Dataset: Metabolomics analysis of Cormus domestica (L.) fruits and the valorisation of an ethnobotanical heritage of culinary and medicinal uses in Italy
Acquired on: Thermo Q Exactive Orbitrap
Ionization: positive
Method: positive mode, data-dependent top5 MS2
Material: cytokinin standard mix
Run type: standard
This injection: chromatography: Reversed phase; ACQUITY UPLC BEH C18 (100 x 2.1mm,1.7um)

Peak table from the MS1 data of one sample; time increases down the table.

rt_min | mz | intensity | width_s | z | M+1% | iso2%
8.23 | 327.008 | 1.5e6 | 4 | - | - | -
8.23 | 329.005 | 1.3e6 | 4 | - | - | -
8.23 | 213.185 | 5.2e5 | 13 | - | - | -
8.23 | 352.984 | 4.6e5 | 5 | - | - | -
8.23 | 331.002 | 4.5e5 | 3 | - | - | -
8.23 | 152.951 | 2.9e5 | 231 | - | - | -
8.24 | 171.138 | 1.0e6 | 5 | - | - | -
8.24 | 263.056 | 5.8e5 | 20 | - | - | -
8.24 | 149.018 | 3.0e5 | 21 | - | - | -
8.24 | 167.049 | 2.9e5 | 246 | - | - | -
8.24 | 182.986 | 2.6e5 | 127 | - | - | -
8.24 | 199.011 | 2.0e5 | 21 | - | - | -
8.24 | 107.967 | 1.8e5 | 20 | - | - | -
8.24 | 321.167 | 1.6e5 | 7 | - | - | -
8.26 | 277.143 | 7.5e5 | 4 | - | - | -
8.26 | 172.988 | 6.0e5 | 175 | - | - | -
8.26 | 309.167 | 3.3e5 | 94 | - | - | -
8.26 | 113.034 | 2.4e5 | 37 | - | - | -
8.26 | 227.175 | 1.8e5 | 16 | - | - | -
8.27 | 291.157 | 1.0e6 | 6 | - | - | -
8.27 | 215.164 | 7.2e5 | 5 | - | - | -
8.27 | 293.136 | 3.5e5 | 10 | - | - | -
8.27 | 159.101 | 1.6e5 | 6 | - | - | -
8.28 | 194.151 | 9.8e5 | 4 | - | - | -
8.28 | 90.091 | 1.7e5 | 6 | - | - | -
8.28 | 166.946 | 1.7e5 | 16 | - | - | -
8.30 | 163.039 | 1.5e6 | 5 | - | - | -
8.30 | 223.063 | 3.0e5 | 28 | - | - | -
8.30 | 319.079 | 1.9e5 | 15 | - | - | -
8.30 | 188.164 | 1.8e5 | 17 | - | - | -
8.30 | 97.028 | 1.7e5 | 12 | - | - | -
8.31 | 193.159 | 2.3e5 | 16 | - | - | -
8.31 | 155.070 | 1.9e5 | 28 | - | - | -
8.31 | 204.969 | 1.7e5 | 10 | - | - | -
8.32 | 263.125 | 1.2e6 | 4 | - | - | -
8.32 | 235.168 | 7.6e5 | 12 | - | - | -
8.34 | 181.122 | 6.3e5 | 5 | - | - | -
8.34 | 207.135 | 4.1e5 | 15 | - | - | -
8.34 | 237.079 | 1.9e5 | 23 | - | - | -
8.35 | 250.118 | 9.2e5 | 4 | - | - | -
8.35 | 116.990 | 2.9e5 | 10 | - | - | -
8.35 | 107.960 | 2.8e5 | 195 | - | - | -
8.37 | 127.979 | 1.4e6 | 436 | - | - | -
8.37 | 271.168 | 2.7e5 | 6 | - | - | -
8.37 | 152.071 | 2.1e5 | 33 | - | - | -
8.37 | 275.258 | 1.9e5 | 19 | - | - | -
8.37 | 246.898 | 1.7e5 | 18 | - | - | -
8.37 | 235.206 | 1.6e5 | 5 | - | - | -
8.37 | 241.179 | 1.5e5 | 12 | - | - | -
8.38 | 281.267 | 2.7e5 | 176 | - | - | -
8.38 | 335.183 | 1.7e5 | 6 | - | - | -
8.38 | 222.112 | 1.6e5 | 11 | - | - | -
8.39 | 201.148 | 1.4e6 | 6 | - | - | -
8.39 | 187.133 | 1.4e6 | 6 | - | - | -
8.39 | 244.227 | 1.3e6 | 4 | - | - | -
8.39 | 272.258 | 8.9e5 | 3 | - | - | -
8.39 | 191.179 | 6.7e5 | 4 | - | - | -
8.39 | 137.096 | 6.6e5 | 6 | - | - | -
8.39 | 137.132 | 5.8e5 | 12 | - | - | -
8.39 | 186.149 | 4.1e5 | 5 | - | - | -
8.39 | 151.148 | 3.8e5 | 3 | - | - | -
8.39 | 271.130 | 3.4e5 | 4 | - | - | -
8.39 | 195.065 | 2.2e5 | 28 | - | - | -
8.39 | 167.067 | 2.2e5 | 62 | - | - | -
8.39 | 257.136 | 1.9e5 | 13 | - | - | -
8.39 | 297.279 | 1.8e5 | 23 | - | - | -
8.41 | 237.184 | 3.7e5 | 49 | - | - | -
8.41 | 277.214 | 1.9e5 | 24 | - | - | -
8.43 | 170.096 | 1.0e6 | 7 | - | - | -
8.43 | 245.175 | 4.1e5 | 4 | - | - | -
8.43 | 165.988 | 2.2e5 | 41 | - | - | -
8.45 | 209.153 | 1.0e6 | 4 | - | - | -
8.45 | 257.151 | 3.4e5 | 5 | - | - | -
8.45 | 305.172 | 3.0e5 | 50 | - | - | -
8.45 | 279.193 | 1.8e5 | 18 | - | - | -
8.45 | 119.982 | 1.7e5 | 6 | - | - | -
8.46 | 343.209 | 1.1e6 | 3 | - | - | -
8.46 | 149.132 | 3.6e5 | 9 | - | - | -
8.46 | 310.199 | 3.4e5 | 3 | - | - | -
8.46 | 505.334 | 3.2e5 | 5 | - | - | -
8.46 | 177.127 | 2.5e5 | 25 | - | - | -
8.46 | 133.065 | 2.1e5 | 19 | - | - | -
8.46 | 163.060 | 1.9e5 | 26 | - | - | -
8.46 | 163.027 | 1.9e5 | 6 | - | - | -
8.47 | 243.195 | 3.1e5 | 8 | - | - | -
8.47 | 204.142 | 2.4e5 | 46 | - | - | -
8.49 | 277.179 | 8.3e5 | 5 | - | - | -
8.49 | 223.168 | 2.8e5 | 28 | - | - | -
8.49 | 292.198 | 1.8e5 | 10 | - | - | -
8.50 | 219.135 | 3.4e5 | 4 | - | - | -
8.50 | 251.200 | 2.7e5 | 10 | - | - | -
8.51 | 195.101 | 1.5e6 | 4 | - | - | -
8.53 | 269.172 | 6.2e5 | 6 | - | - | -
8.53 | 242.248 | 3.4e5 | 35 | - | - | -
8.53 | 88.952 | 2.0e5 | 33 | - | - | -
8.54 | 306.264 | 1.4e6 | 3 | - | - | -
8.54 | 311.219 | 5.1e5 | 4 | - | - | -
8.56 | 167.070 | 1.2e6 | 4 | - | - | -
8.56 | 263.162 | 1.0e6 | 4 | - | - | -
8.56 | 195.174 | 2.6e5 | 11 | - | - | -
8.56 | 241.180 | 2.5e5 | 7 | - | - | -
8.56 | 127.050 | 2.2e5 | 45 | - | - | -
8.57 | 383.199 | 8.9e5 | 3 | - | - | -
8.57 | 179.143 | 3.0e5 | 21 | - | - | -
8.57 | 321.203 | 2.2e5 | 7 | - | - | -
8.58 | 130.965 | 5.7e5 | 84 | - | - | -
8.58 | 186.185 | 3.5e5 | 5 | - | - | -
8.58 | 283.151 | 2.3e5 | 6 | - | - | -
8.58 | 204.957 | 1.9e5 | 8 | - | - | -
8.58 | 166.946 | 1.8e5 | 33 | - | - | -
8.58 | 201.073 | 1.7e5 | 15 | - | - | -
8.58 | 137.025 | 1.7e5 | 5 | - | - | -
8.58 | 255.195 | 1.6e5 | 15 | - | - | -
8.60 | 319.175 | 1.0e6 | 4 | - | - | -
8.60 | 259.130 | 6.2e5 | 4 | - | - | -
8.60 | 107.049 | 2.0e5 | 13 | - | - | -
8.60 | 313.273 | 2.0e5 | 10 | - | - | -
8.61 | 253.180 | 1.1e6 | 5 | - | - | -
8.61 | 308.185 | 1.1e6 | 3 | - | - | -
8.61 | 135.044 | 1.6e5 | 9 | - | - | -
8.62 | 337.104 | 1.1e6 | 2 | - | - | -
8.62 | 149.060 | 3.9e5 | 5 | - | - | -
8.62 | 141.066 | 1.8e5 | 6 | - | - | -
8.62 | 235.205 | 1.7e5 | 11 | - | - | -
8.62 | 119.982 | 1.5e5 | 15 | - | - | -
8.64 | 258.279 | 8.7e5 | 3 | - | - | -
8.64 | 247.167 | 7.3e5 | 5 | - | - | -
8.64 | 164.947 | 5.0e5 | 376 | - | - | -
8.64 | 158.117 | 2.2e5 | 13 | - | - | -
8.64 | 90.091 | 1.9e5 | 40 | - | - | -
8.65 | 299.183 | 5.2e5 | 6 | - | - | -
8.65 | 311.183 | 4.9e5 | 6 | - | - | -
8.65 | 307.150 | 3.2e5 | 4 | - | - | -
8.66 | 217.180 | 8.7e5 | 4 | - | - | -
8.66 | 349.198 | 8.4e5 | 3 | - | - | -
8.66 | 301.132 | 5.4e5 | 3 | - | - | -
8.66 | 241.105 | 2.9e5 | 13 | - | - | -
8.66 | 102.055 | 2.2e5 | 20 | - | - | -
8.66 | 211.130 | 2.2e5 | 11 | - | - | -
8.66 | 125.071 | 2.0e5 | 15 | - | - | -
8.66 | 169.960 | 1.7e5 | 16 | - | - | -
8.66 | 159.101 | 1.6e5 | 10 | - | - | -
8.68 | 267.156 | 8.5e5 | 4 | - | - | -
8.68 | 251.198 | 6.9e5 | 5 | - | - | -
8.68 | 325.162 | 2.5e5 | 16 | - | - | -
8.69 | 251.161 | 7.3e5 | 23 | - | - | -
8.69 | 79.021 | 1.6e5 | 8 | - | - | -
8.70 | 169.046 | 1.7e5 | 6 | - | - | -
8.70 | 173.947 | 1.6e5 | 9 | - | - | -
8.72 | 172.169 | 1.1e6 | 5 | - | - | -
8.72 | 305.172 | 5.7e5 | 4 | - | - | -
8.72 | 197.114 | 1.7e5 | 9 | - | - | -
8.72 | 249.157 | 1.7e5 | 4 | - | - | -
8.72 | 271.188 | 1.5e5 | 7 | - | - | -
8.73 | 273.109 | 9.5e5 | 3 | - | - | -
8.73 | 149.018 | 3.4e5 | 12 | - | - | -
8.73 | 177.055 | 2.8e5 | 6 | - | - | -
8.73 | 159.016 | 2.3e5 | 8 | - | - | -
8.73 | 295.225 | 1.7e5 | 12 | - | - | -
8.74 | 283.188 | 2.2e5 | 6 | - | - | -
8.74 | 157.047 | 2.0e5 | 34 | - | - | -
8.74 | 104.107 | 1.8e5 | 13 | - | - | -
8.76 | 329.230 | 5.3e5 | 4 | - | - | -
8.76 | 239.200 | 2.1e5 | 28 | - | - | -
8.77 | 323.162 | 4.7e5 | 3 | - | - | -
8.77 | 152.047 | 1.8e5 | 12 | - | - | -
8.79 | 197.153 | 7.9e5 | 5 | - | - | -
8.79 | 181.158 | 2.8e5 | 54 | - | - | -
8.79 | 313.198 | 2.8e5 | 3 | - | - | -
8.79 | 333.203 | 2.4e5 | 15 | - | - | -
8.79 | 309.167 | 2.0e5 | 6 | - | - | -
8.80 | 341.193 | 1.7e5 | 5 | - | - | -
8.81 | 141.958 | 1.6e6 | 6 | - | - | -
8.81 | 211.169 | 6.2e5 | 6 | - | - | -
8.81 | 233.151 | 6.0e5 | 7 | - | - | -
8.81 | 323.183 | 2.8e5 | 47 | - | - | -
8.83 | 207.135 | 1.1e6 | 4 | - | - | -
8.83 | 365.230 | 4.8e5 | 12 | - | - | -
8.83 | 183.174 | 2.1e5 | 37 | - | - | -
8.83 | 177.977 | 2.0e5 | 6 | - | - | -
8.83 | 195.174 | 1.8e5 | 11 | - | - | -
8.83 | 192.976 | 1.8e5 | 12 | - | - | -
8.83 | 321.240 | 1.6e5 | 8 | - | - | -
8.83 | 195.065 | 1.6e5 | 10 | - | - | -
8.84 | 116.990 | 3.2e5 | 37 | - | - | -
8.85 | 221.190 | 5.7e5 | 5 | - | - | -
8.85 | 203.179 | 4.3e5 | 3 | - | - | -
8.85 | 187.057 | 2.0e5 | 11 | - | - | -
8.85 | 297.279 | 1.5e5 | 6 | - | - | -
8.85 | 148.976 | 1.4e5 | 7 | - | - | -
8.87 | 228.196 | 1.1e6 | 4 | - | - | -
8.87 | 243.135 | 6.0e5 | 9 | - | - | -
8.87 | 186.221 | 4.9e5 | 3 | - | - | -
8.87 | 223.168 | 2.7e5 | 16 | - | - | -
8.87 | 113.034 | 1.7e5 | 6 | - | - | -
8.87 | 171.950 | 1.7e5 | 5 | - | - | -
8.88 | 186.185 | 1.5e6 | 4 | - | - | -
8.88 | 208.167 | 7.0e5 | 4 | - | - | -
8.88 | 159.015 | 2.5e5 | 11 | - | - | -
8.88 | 337.198 | 2.2e5 | 12 | - | - | -
8.88 | 152.008 | 2.1e5 | 67 | - | - | -
8.88 | 197.114 | 1.9e5 | 6 | - | - | -
8.89 | 241.177 | 1.4e6 | 3 | - | - | -
8.89 | 138.989 | 2.4e5 | 259 | - | - | -
8.91 | 247.167 | 1.0e6 | 4 | - | - | -
8.91 | 265.141 | 7.3e5 | 6 | - | - | -
8.91 | 367.245 | 5.9e5 | 16 | - | - | -
8.91 | 136.954 | 2.2e5 | 11 | - | - | -
8.91 | 313.235 | 2.2e5 | 10 | - | - | -
8.91 | 257.136 | 1.7e5 | 7 | - | - | -
8.92 | 248.896 | 1.9e5 | 11 | - | - | -
8.92 | 168.008 | 1.8e5 | 16 | - | - | -
8.93 | 141.958 | 1.6e6 | 3 | - | - | -
8.93 | 265.177 | 1.3e6 | 6 | - | - | -
8.93 | 329.208 | 2.9e5 | 4 | - | - | -
8.93 | 107.967 | 2.1e5 | 42 | - | - | -
8.95 | 294.206 | 1.4e6 | 3 | - | - | -
8.95 | 221.117 | 1.4e6 | 3 | - | - | -
8.95 | 198.185 | 1.1e6 | 3 | - | - | -
8.95 | 257.211 | 5.8e5 | 6 | - | - | -
8.95 | 331.188 | 5.0e5 | 4 | - | - | -
8.95 | 243.195 | 3.7e5 | 11 | - | - | -
8.95 | 88.952 | 2.3e5 | 49 | - | - | -
8.95 | 236.907 | 1.7e5 | 18 | - | - | -
8.95 | 177.091 | 1.7e5 | 10 | - | - | -
8.96 | 259.130 | 8.4e5 | 3 | - | - | -
8.96 | 283.188 | 4.7e5 | 5 | - | - | -
8.96 | 199.093 | 2.4e5 | 81 | - | - | -
8.96 | 85.065 | 1.8e5 | 11 | - | - | -
8.96 | 353.145 | 1.8e5 | 15 | - | - | -
8.97 | 141.958 | 1.6e6 | 10 | - | - | -
8.97 | 267.156 | 1.4e6 | 6 | - | - | -
8.97 | 319.224 | 3.1e5 | 11 | - | - | -
8.97 | 255.120 | 1.9e5 | 53 | - | - | -
8.99 | 311.161 | 1.0e6 | 7 | 1 | 25 | -
8.99 | 289.179 | 8.2e5 | 7 | - | - | -
8.99 | 325.162 | 3.7e5 | 4 | - | - | -
8.99 | 321.203 | 2.3e5 | 38 | - | - | -
8.99 | 321.240 | 1.6e5 | 7 | - | - | -
9.02 | 193.159 | 2.7e5 | 36 | - | - | -
9.02 | 325.235 | 2.0e5 | 7 | - | - | -
9.03 | 269.172 | 1.2e6 | 4 | - | - | -
9.03 | 209.153 | 8.7e5 | 4 | - | - | -
9.03 | 231.135 | 6.8e5 | 5 | - | - | -
9.03 | 221.151 | 5.2e5 | 6 | - | - | -
9.03 | 200.201 | 2.8e5 | 11 | - | - | -
9.03 | 305.172 | 1.9e5 | 7 | - | - | -
9.04 | 191.179 | 8.4e5 | 7 | - | - | -
9.04 | 209.190 | 5.3e5 | 5 | - | - | -
9.04 | 265.156 | 5.0e5 | 5 | - | - | -
9.04 | 135.117 | 4.9e5 | 4 | - | - | -
9.04 | 223.205 | 4.5e5 | 5 | - | - | -
9.04 | 297.146 | 3.7e5 | 3 | - | - | -
9.04 | 157.047 | 2.4e5 | 28 | - | - | -
9.04 | 285.146 | 2.3e5 | 7 | - | - | -
9.04 | 337.198 | 1.9e5 | 7 | - | - | -
9.04 | 182.986 | 1.8e5 | 10 | - | - | -
9.04 | 202.180 | 1.5e5 | 4 | - | - | -
9.06 | 221.190 | 9.6e5 | 3 | - | - | -
9.06 | 261.182 | 6.2e5 | 6 | - | - | -
9.06 | 265.214 | 2.2e5 | 3 | - | - | -
9.07 | 283.224 | 2.9e5 | 24 | - | - | -
9.08 | 225.182 | 4.2e5 | 20 | - | - | -
9.08 | 188.164 | 3.5e5 | 19 | - | - | -
9.08 | 270.243 | 2.4e5 | 3 | - | - | -
9.10 | 293.209 | 6.3e5 | 5 | - | - | -
9.10 | 259.130 | 5.3e5 | 3 | - | - | -
9.10 | 292.224 | 5.1e5 | 10 | - | - | -
9.10 | 159.016 | 2.7e5 | 15 | - | - | -
9.10 | 105.033 | 2.4e5 | 9 | - | - | -
9.10 | 187.057 | 2.1e5 | 21 | - | - | -
9.10 | 241.104 | 1.9e5 | 12 | - | - | -
9.10 | 126.989 | 1.9e5 | 10 | - | - | -
9.11 | 245.175 | 4.6e5 | 6 | - | - | -
9.11 | 219.138 | 3.6e5 | 3 | - | - | -
9.11 | 265.252 | 2.8e5 | 11 | - | - | -
9.11 | 243.195 | 2.7e5 | 11 | - | - | -
9.11 | 167.067 | 2.5e5 | 44 | - | - | -
9.11 | 281.266 | 2.1e5 | 7 | - | - | -
9.11 | 319.079 | 2.1e5 | 6 | - | - | -
9.11 | 313.273 | 1.8e5 | 8 | - | - | -
9.11 | 127.050 | 1.7e5 | 8 | - | - | -
9.12 | 349.060 | 1.2e6 | 2 | - | - | -
9.12 | 149.018 | 4.1e5 | 21 | - | - | -
9.12 | 169.086 | 2.8e5 | 4 | - | - | -
9.12 | 153.052 | 2.6e5 | 62 | - | - | -
9.12 | 241.029 | 2.0e5 | 28 | - | - | -
9.12 | 106.086 | 1.8e5 | 8 | - | - | -
9.12 | 239.200 | 1.6e5 | 4 | - | - | -
9.14 | 267.193 | 7.4e5 | 10 | - | - | -
9.14 | 209.190 | 2.5e5 | 11 | - | - | -
9.14 | 174.982 | 2.0e5 | 37 | - | - | -
9.14 | 107.967 | 1.9e5 | 13 | - | - | -
9.14 | 215.093 | 1.9e5 | 4 | - | - | -
9.14 | 191.972 | 1.8e5 | 11 | - | - | -
9.15 | 85.065 | 2.3e5 | 7 | - | - | -
9.15 | 135.080 | 2.2e5 | 17 | - | - | -
9.15 | 95.085 | 1.9e5 | 9 | - | - | -
9.16 | 331.188 | 1.1e6 | 4 | - | - | -
9.16 | 163.075 | 7.9e5 | 4 | - | - | -
9.16 | 309.182 | 4.9e5 | 2 | - | - | -
9.16 | 351.214 | 2.2e5 | 15 | - | - | -
9.16 | 249.109 | 2.1e5 | 27 | - | - | -
9.16 | 292.198 | 2.0e5 | 3 | - | - | -
9.16 | 337.235 | 1.9e5 | 6 | - | - | -
9.16 | 257.136 | 1.8e5 | 9 | - | - | -
9.18 | 271.167 | 1.3e6 | 4 | - | - | -
9.18 | 161.096 | 9.3e5 | 3 | - | - | -
9.18 | 263.198 | 5.5e5 | 15 | - | - | -
9.18 | 241.216 | 5.0e5 | 32 | - | - | -
9.18 | 165.091 | 2.4e5 | 6 | - | - | -
9.18 | 223.063 | 2.4e5 | 11 | - | - | -
9.18 | 306.871 | 2.0e5 | 9 | - | - | -
9.19 | 337.075 | 6.4e5 | 20 | - | - | -
9.19 | 195.138 | 1.8e5 | 9 | - | - | -
9.21 | 337.198 | 2.6e5 | 21 | - | - | -
9.21 | 236.907 | 1.8e5 | 11 | - | - | -
9.21 | 98.984 | 1.8e5 | 6 | - | - | -
9.22 | 245.175 | 3.2e5 | 6 | - | - | -
9.22 | 297.167 | 2.0e5 | 11 | - | - | -
9.22 | 161.981 | 1.9e5 | 6 | - | - | -
9.22 | 115.039 | 1.7e5 | 10 | - | - | -
9.23 | 287.198 | 1.1e6 | 5 | - | - | -
9.23 | 265.216 | 5.3e5 | 6 | - | - | -
9.23 | 283.188 | 2.6e5 | 12 | - | - | -
9.23 | 182.982 | 2.0e5 | 25 | - | - | -
9.23 | 108.926 | 2.0e5 | 58 | - | - | -
9.25 | 281.172 | 1.3e6 | 4 | - | - | -
9.25 | 301.177 | 1.1e6 | 3 | - | - | -
9.25 | 378.321 | 8.8e5 | 3 | - | - | -
9.25 | 119.085 | 8.0e5 | 4 | - | - | -
9.25 | 261.125 | 7.0e5 | 3 | - | - | -
9.25 | 294.240 | 4.9e5 | 4 | - | - | -
9.25 | 259.190 | 4.0e5 | 3 | - | - | -
9.25 | 223.168 | 2.4e5 | 20 | - | - | -
9.25 | 415.303 | 2.3e5 | 7 | - | - | -
9.25 | 119.982 | 2.0e5 | 12 | - | - | -
9.26 | 239.149 | 2.1e5 | 18 | - | - | -
9.26 | 96.044 | 1.8e5 | 7 | - | - | -
9.26 | 243.135 | 1.7e5 | 5 | - | - | -
9.27 | 162.950 | 5.6e5 | 326 | - | - | -
9.27 | 153.070 | 4.2e5 | 216 | - | - | -
9.27 | 371.276 | 2.8e5 | 18 | - | - | -
9.27 | 169.086 | 2.7e5 | 22 | - | - | -
9.27 | 319.079 | 2.3e5 | 6 | - | - | -
9.27 | 249.157 | 2.3e5 | 22 | - | - | -
9.27 | 265.252 | 2.3e5 | 6 | - | - | -
9.27 | 237.221 | 2.3e5 | 21 | - | - | -
9.27 | 276.229 | 2.1e5 | 7 | - | - | -
9.27 | 159.157 | 1.9e5 | 11 | - | - | -
9.27 | 262.916 | 1.8e5 | 10 | - | - | -
9.27 | 166.946 | 1.8e5 | 6 | - | - | -
9.29 | 267.156 | 1.5e6 | 7 | - | - | -
9.29 | 219.174 | 8.8e5 | 6 | - | - | -
9.29 | 311.219 | 3.8e5 | 4 | - | - | -
9.29 | 305.157 | 2.1e5 | 8 | - | - | -
9.31 | 221.151 | 1.2e6 | 3 | - | - | -
9.31 | 279.193 | 7.5e5 | 35 | - | - | -
9.31 | 181.158 | 3.0e5 | 3 | - | - | -
9.31 | 90.091 | 1.8e5 | 10 | - | - | -
9.31 | 107.037 | 1.7e5 | 16 | - | - | -
9.33 | 343.154 | 1.3e6 | 4 | - | - | -
9.33 | 251.200 | 8.5e5 | 8 | - | - | -
9.33 | 457.277 | 7.8e5 | 3 | - | - | -
9.33 | 335.219 | 3.6e5 | 46 | - | - | -
9.34 | 381.261 | 1.5e6 | 10 | 1 | 26 | -
9.34 | 360.180 | 5.4e5 | 4 | - | - | -
9.34 | 413.287 | 5.1e5 | 4 | - | - | -
9.34 | 105.033 | 3.4e5 | 6 | - | - | -
9.34 | 292.198 | 2.3e5 | 8 | - | - | -
9.34 | 144.102 | 2.3e5 | 11 | - | - | -
9.35 | 185.057 | 1.3e6 | 3 | - | - | -
9.35 | 177.091 | 6.7e5 | 8 | - | - | -
9.35 | 268.190 | 6.7e5 | 3 | - | - | -
9.35 | 283.188 | 4.9e5 | 4 | - | - | -
9.35 | 197.114 | 2.3e5 | 22 | - | - | -
9.35 | 325.235 | 2.1e5 | 17 | - | - | -
9.35 | 206.045 | 2.0e5 | 10 | - | - | -
9.35 | 104.107 | 1.8e5 | 6 | - | - | -
9.37 | 220.112 | 4.5e5 | 4 | - | - | -
9.37 | 347.219 | 4.2e5 | 11 | - | - | -
9.37 | 307.188 | 3.7e5 | 23 | - | - | -
9.37 | 274.906 | 2.2e5 | 20 | - | - | -
9.37 | 235.130 | 1.8e5 | 6 | - | - | -
9.38 | 284.222 | 1.6e6 | 3 | - | - | -
9.38 | 177.127 | 1.4e6 | 3 | - | - | -
9.38 | 175.111 | 1.0e6 | 3 | - | - | -
9.38 | 349.141 | 1.0e6 | 3 | - | - | -
9.38 | 298.237 | 9.3e5 | 2 | - | - | -
9.38 | 193.122 | 8.3e5 | 6 | - | - | -
9.38 | 351.148 | 3.3e5 | 5 | - | - | -
9.38 | 297.167 | 1.6e5 | 6 | - | - | -
9.39 | 273.182 | 1.6e6 | 3 | - | - | -
9.39 | 191.179 | 3.1e5 | 6 | - | - | -
9.41 | 255.243 | 1.5e6 | 3 | - | - | -
9.41 | 251.164 | 1.4e6 | 4 | - | - | -
9.41 | 137.059 | 7.3e5 | 6 | - | - | -
9.41 | 277.225 | 6.8e5 | 3 | - | - | -
9.41 | 170.978 | 2.3e5 | 8 | - | - | -
9.41 | 317.208 | 2.1e5 | 14 | - | - | -
